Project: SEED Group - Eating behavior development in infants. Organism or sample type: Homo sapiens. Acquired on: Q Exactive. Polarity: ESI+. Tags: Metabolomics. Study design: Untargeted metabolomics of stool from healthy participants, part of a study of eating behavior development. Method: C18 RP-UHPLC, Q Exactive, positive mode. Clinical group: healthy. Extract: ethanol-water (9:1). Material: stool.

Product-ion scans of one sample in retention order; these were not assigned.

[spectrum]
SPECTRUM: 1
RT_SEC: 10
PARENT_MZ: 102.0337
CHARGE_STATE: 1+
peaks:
55.0547; 1 / 56.9652; 100 / 60.0448; 2 / 60.9580; 2 / 70.0128; 11 / 74.9755; 2 / 78.9972; 2 / 79.0179; 58 / 84.9597; 19 / 85.0284; 2
88.0231; 20 / 97.0075; 12

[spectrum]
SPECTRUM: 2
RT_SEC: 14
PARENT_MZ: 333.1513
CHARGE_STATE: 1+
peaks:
61.0400; 6 / 149.0599; 5 / 208.9784; 6 / 226.9894; 6 / 227.2002; 23 / 260.9328; 15 / 268.9320; 10 / 277.9357; 11 / 290.9507; 10 / 291.9545; 11
292.9461; 16 / 309.9641; 11 / 310.9560; 14 / 318.9307; 12 / 319.9474; 23 / 327.9352; 100 / 328.9333; 31 / 333.1511; 55

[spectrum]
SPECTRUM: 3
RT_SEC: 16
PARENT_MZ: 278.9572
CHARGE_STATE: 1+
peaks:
62.9821; 6 / 80.9479; 33 / 90.9765; 7 / 95.0853; 3 / 107.9667; 10 / 142.8692; 24 / 142.9549; 3 / 146.0188; 6 / 148.9256; 8 / 150.0137; 7
164.9302; 70 / 170.9696; 23 / 204.0441; 3 / 210.0168; 5 / 211.0011; 11 / 220.0665; 3 / 220.9473; 3 / 278.9575; 100

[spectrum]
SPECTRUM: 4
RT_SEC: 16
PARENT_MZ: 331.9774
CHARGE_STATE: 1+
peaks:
62.9821; 20 / 90.9767; 52 / 120.9869; 7 / 134.0188; 42 / 135.0028; 23 / 148.9258; 8 / 151.0348; 19 / 158.9643; 11 / 165.0130; 8 / 170.9699; 50
196.8690; 24 / 196.9613; 21 / 196.9855; 100 / 198.9640; 9 / 214.0056; 20 / 260.9404; 8 / 270.1320; 37 / 287.0160; 29

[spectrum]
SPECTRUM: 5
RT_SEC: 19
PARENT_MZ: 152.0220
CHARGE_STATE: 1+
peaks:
68.9824; 7 / 82.0139; 11 / 84.9598; 6 / 86.9927; 13 / 100.0243; 61 / 101.0251; 14 / 102.0219; 10 / 105.0033; 32 / 106.0040; 7 / 107.0008; 5
110.0085; 10 / 118.0349; 20 / 119.0358; 5 / 123.0138; 6 / 128.0192; 100 / 129.0202; 27 / 130.0166; 18 / 146.0298; 17

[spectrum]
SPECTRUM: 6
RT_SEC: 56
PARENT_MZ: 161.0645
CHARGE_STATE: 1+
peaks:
56.9426; 5 / 56.9652; 6 / 72.0810; 4 / 72.9373; 17 / 84.9597; 100 / 90.9476; 13 / 102.9701; 22 / 113.9636; 77 / 114.1277; 4 / 114.9655; 8
120.9808; 10 / 126.0437; 10 / 131.9742; 38 / 132.9776; 4 / 138.0341; 14 / 139.0515; 17 / 143.9967; 8 / 161.0641; 20

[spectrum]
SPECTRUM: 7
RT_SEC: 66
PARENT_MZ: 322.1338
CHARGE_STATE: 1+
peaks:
84.9599; 2 / 163.0277; 3 / 171.1380; 2 / 189.0434; 2 / 193.0651; 2 / 207.0546; 3 / 233.0699; 5 / 239.0260; 2 / 251.0808; 2 / 262.1327; 1
263.1352; 7 / 277.0938; 7 / 303.1406; 100 / 304.1438; 27 / 305.1484; 1

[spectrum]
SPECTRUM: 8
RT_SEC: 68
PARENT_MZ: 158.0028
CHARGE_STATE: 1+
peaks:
55.9348; 10 / 72.9373; 2 / 78.9971; 8 / 84.9597; 3 / 88.9684; 2 / 90.9476; 2 / 97.0075; 44 / 106.9918; 43 / 107.9503; 2 / 111.9682; 2
112.0756; 2 / 112.1119; 2 / 125.0024; 100 / 125.9609; 3 / 128.9506; 11 / 135.9452; 5 / 146.9612; 7 / 153.9558; 4

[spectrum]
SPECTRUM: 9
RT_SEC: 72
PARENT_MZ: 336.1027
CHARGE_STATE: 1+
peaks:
56.9653; 11 / 133.0171; 18 / 163.0276; 32 / 177.0430; 32 / 189.0436; 20 / 207.0541; 39 / 221.0696; 24 / 233.0693; 100 / 234.0728; 16 / 247.0867; 15
251.0799; 54 / 252.0831; 11 / 277.0950; 26 / 290.8957; 45 / 294.9178; 48 / 308.9069; 50 / 317.1180; 15 / 336.1077; 57

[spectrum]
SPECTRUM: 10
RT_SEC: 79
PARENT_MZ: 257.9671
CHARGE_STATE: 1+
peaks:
84.9597; 2 / 210.0435; 1 / 216.9536; 2 / 230.9298; 3 / 234.9516; 100 / 235.9511; 6 / 248.9402; 6 / 252.9620; 6 / 257.9673; 12

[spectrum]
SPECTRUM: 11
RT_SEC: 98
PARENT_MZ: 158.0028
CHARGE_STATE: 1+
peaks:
55.9348; 21 / 72.9373; 4 / 78.9971; 8 / 84.9597; 6 / 88.9684; 6 / 90.9476; 5 / 97.0075; 46 / 106.9919; 43 / 107.9504; 4 / 111.9682; 5
112.0757; 4 / 112.1120; 4 / 125.0025; 100 / 125.9609; 6 / 128.9506; 24 / 135.9453; 11 / 146.9612; 16 / 153.9559; 8

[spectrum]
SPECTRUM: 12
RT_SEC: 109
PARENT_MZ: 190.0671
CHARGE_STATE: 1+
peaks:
56.9652; 11 / 84.9598; 100 / 88.9525; 5 / 102.9702; 21 / 120.9807; 8 / 121.9662; 10 / 126.0437; 6 / 139.0515; 17 / 146.0408; 3 / 152.9530; 6
161.0647; 4 / 161.9581; 22 / 166.9500; 9 / 168.0544; 22 / 170.9630; 15 / 175.9554; 44 / 176.9543; 6 / 184.9606; 24

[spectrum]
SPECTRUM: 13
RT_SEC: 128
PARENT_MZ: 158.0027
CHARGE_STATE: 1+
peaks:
55.9348; 5 / 78.9972; 9 / 84.9597; 2 / 88.9684; 1 / 90.9477; 1 / 97.0076; 44 / 106.9919; 45 / 112.1120; 1 / 125.0025; 100 / 125.9609; 1
128.9506; 6 / 135.9452; 2 / 146.9612; 3 / 148.0184; 1 / 153.9558; 2 / 158.0027; 2

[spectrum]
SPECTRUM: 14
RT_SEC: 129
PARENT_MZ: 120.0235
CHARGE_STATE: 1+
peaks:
56.9653; 16 / 60.9581; 2 / 60.9868; 3 / 68.9524; 4 / 73.0843; 4 / 78.9972; 11 / 79.0180; 2 / 84.9598; 20 / 88.0231; 3 / 89.0073; 3
93.0701; 3 / 97.0076; 74 / 97.9913; 2 / 98.0124; 4 / 102.0130; 6 / 102.9703; 5 / 103.0543; 3 / 120.0236; 100

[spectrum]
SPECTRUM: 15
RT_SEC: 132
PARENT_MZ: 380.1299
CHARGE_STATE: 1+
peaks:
81.0699; 13 / 163.0276; 24 / 177.0434; 12 / 189.0436; 20 / 207.0559; 31 / 221.0700; 12 / 233.0697; 39 / 251.0803; 21 / 277.0955; 83 / 278.0981; 15
321.1163; 15 / 335.0479; 11 / 347.1676; 61 / 348.1700; 19 / 353.0591; 37 / 363.0434; 34 / 371.0693; 34 / 380.1355; 100

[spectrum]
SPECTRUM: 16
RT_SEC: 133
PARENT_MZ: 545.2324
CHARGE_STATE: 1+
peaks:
243.1202; 6 / 261.1317; 6 / 287.1462; 15 / 301.0703; 5 / 305.1571; 14 / 331.1750; 10 / 349.1839; 41 / 351.1190; 5 / 367.1128; 7 / 375.2008; 21
393.2093; 54 / 395.1432; 17 / 411.1389; 5 / 437.2367; 54 / 438.2395; 4 / 439.1690; 19 / 483.1954; 14 / 545.2299; 100

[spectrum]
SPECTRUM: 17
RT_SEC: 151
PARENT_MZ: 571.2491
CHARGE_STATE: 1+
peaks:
71.9455; 1 / 94.0087; 1 / 153.8164; 2 / 227.2011; 2 / 250.0628; 2 / 411.2043; 2 / 420.4364; 2 / 481.2622; 100 / 482.2660; 11 / 571.2477; 28

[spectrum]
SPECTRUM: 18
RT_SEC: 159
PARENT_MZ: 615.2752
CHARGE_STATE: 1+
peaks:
525.2882; 100 / 526.2908; 10 / 533.2888; 1 / 615.2735; 27

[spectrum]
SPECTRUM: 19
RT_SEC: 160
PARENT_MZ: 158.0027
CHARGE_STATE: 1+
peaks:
55.9348; 3 / 56.9652; 1 / 78.9971; 10 / 84.9598; 2 / 97.0076; 44 / 106.9919; 46 / 125.0025; 100 / 128.9507; 3 / 135.9453; 2 / 146.9613; 2
148.0185; 1 / 153.9558; 1 / 158.0029; 2

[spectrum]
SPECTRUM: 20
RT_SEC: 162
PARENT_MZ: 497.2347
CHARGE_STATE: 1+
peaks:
163.0276; 1 / 193.0650; 1 / 207.0549; 1 / 233.0702; 2 / 251.0795; 1 / 277.0955; 1 / 438.2389; 2 / 439.2417; 1 / 485.3048; 1 / 497.2364; 100

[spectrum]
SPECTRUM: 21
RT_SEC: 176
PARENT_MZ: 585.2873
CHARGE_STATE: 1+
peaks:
163.0278; 1 / 189.0428; 1 / 207.0543; 1 / 233.0694; 2 / 277.0954; 1 / 485.3045; 2 / 526.2916; 1 / 585.2893; 100

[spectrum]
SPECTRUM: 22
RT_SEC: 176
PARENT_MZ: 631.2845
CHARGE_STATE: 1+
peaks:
119.0016; 7 / 145.0170; 8 / 163.0277; 35 / 189.0433; 28 / 207.0539; 63 / 233.0695; 100 / 251.0798; 47 / 259.0850; 11 / 277.0953; 73 / 303.1103; 11
321.1220; 26 / 347.1378; 10 / 365.1479; 11 / 391.1649; 8 / 409.1751; 6 / 541.2540; 12 / 585.2793; 97 / 586.2820; 11

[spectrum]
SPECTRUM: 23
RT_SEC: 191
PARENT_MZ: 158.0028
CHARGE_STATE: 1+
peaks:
55.9348; 2 / 56.9652; 1 / 78.9971; 9 / 84.9597; 1 / 97.0075; 45 / 106.9918; 44 / 112.0754; 1 / 112.1118; 1 / 125.0024; 100 / 128.9505; 2
130.0077; 1 / 135.9452; 1 / 146.9612; 1 / 148.0183; 2 / 158.0028; 1

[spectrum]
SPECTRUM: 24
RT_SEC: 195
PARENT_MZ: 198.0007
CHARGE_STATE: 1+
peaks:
84.9597; 4 / 97.0075; 3 / 106.9919; 8 / 125.0024; 17 / 156.9743; 8 / 158.0028; 8 / 170.1178; 2 / 174.9848; 100 / 175.9557; 2 / 175.9841; 2
176.0131; 5 / 176.9896; 1 / 179.9903; 3 / 198.0007; 34

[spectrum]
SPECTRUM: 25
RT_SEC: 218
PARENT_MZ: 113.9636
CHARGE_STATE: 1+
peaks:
56.9652; 4 / 60.9580; 3 / 62.0240; 3 / 67.0545; 2 / 69.0702; 1 / 70.0290; 7 / 71.0293; 100 / 72.9373; 45 / 80.0345; 21 / 81.0144; 2
84.9597; 6 / 90.0196; 2 / 90.9476; 19 / 96.0079; 5 / 96.0807; 2 / 100.0242; 5 / 108.9581; 4 / 113.9636; 5

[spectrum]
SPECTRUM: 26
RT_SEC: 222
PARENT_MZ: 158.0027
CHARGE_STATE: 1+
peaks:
55.9348; 1 / 56.9652; 1 / 78.9971; 8 / 84.9597; 1 / 97.0075; 44 / 106.9919; 43 / 112.0754; 1 / 112.1118; 1 / 125.0024; 100 / 128.9506; 2
130.0078; 1 / 146.9611; 1 / 148.0184; 2 / 158.0028; 2

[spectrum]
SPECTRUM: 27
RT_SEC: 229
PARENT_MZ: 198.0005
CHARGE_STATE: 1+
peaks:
78.9971; 1 / 84.9598; 4 / 97.0075; 4 / 106.9919; 13 / 125.0025; 30 / 138.0914; 1 / 156.9743; 8 / 158.0027; 13 / 170.1177; 3 / 174.9848; 100
175.9555; 3 / 175.9837; 2 / 176.0130; 8 / 179.9900; 4 / 184.9606; 1 / 198.0007; 36

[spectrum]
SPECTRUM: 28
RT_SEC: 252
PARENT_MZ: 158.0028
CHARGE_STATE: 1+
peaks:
55.9348; 2 / 56.9652; 2 / 78.9971; 8 / 84.9598; 2 / 97.0075; 45 / 106.9918; 44 / 112.0755; 1 / 112.1120; 2 / 125.0024; 100 / 128.9505; 2
130.0077; 1 / 146.9612; 1 / 148.0183; 2 / 158.0027; 2

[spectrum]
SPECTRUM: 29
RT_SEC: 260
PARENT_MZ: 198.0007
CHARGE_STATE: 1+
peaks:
58.0655; 3 / 81.0698; 2 / 84.9597; 7 / 95.0852; 2 / 97.0076; 7 / 106.9918; 17 / 116.9859; 2 / 125.0024; 40 / 134.9967; 2 / 156.9743; 7
158.0027; 18 / 170.1172; 3 / 174.9848; 100 / 175.9551; 4 / 175.9832; 3 / 176.0128; 10 / 179.9904; 4 / 198.0007; 38

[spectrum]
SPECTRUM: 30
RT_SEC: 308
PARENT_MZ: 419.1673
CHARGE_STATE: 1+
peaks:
337.1118; 6 / 355.1249; 6 / 364.1302; 5 / 373.1356; 56 / 374.1386; 4 / 382.1414; 2 / 391.1463; 100 / 392.1494; 8 / 396.1517; 2 / 409.1567; 12
410.1629; 1 / 414.1625; 5
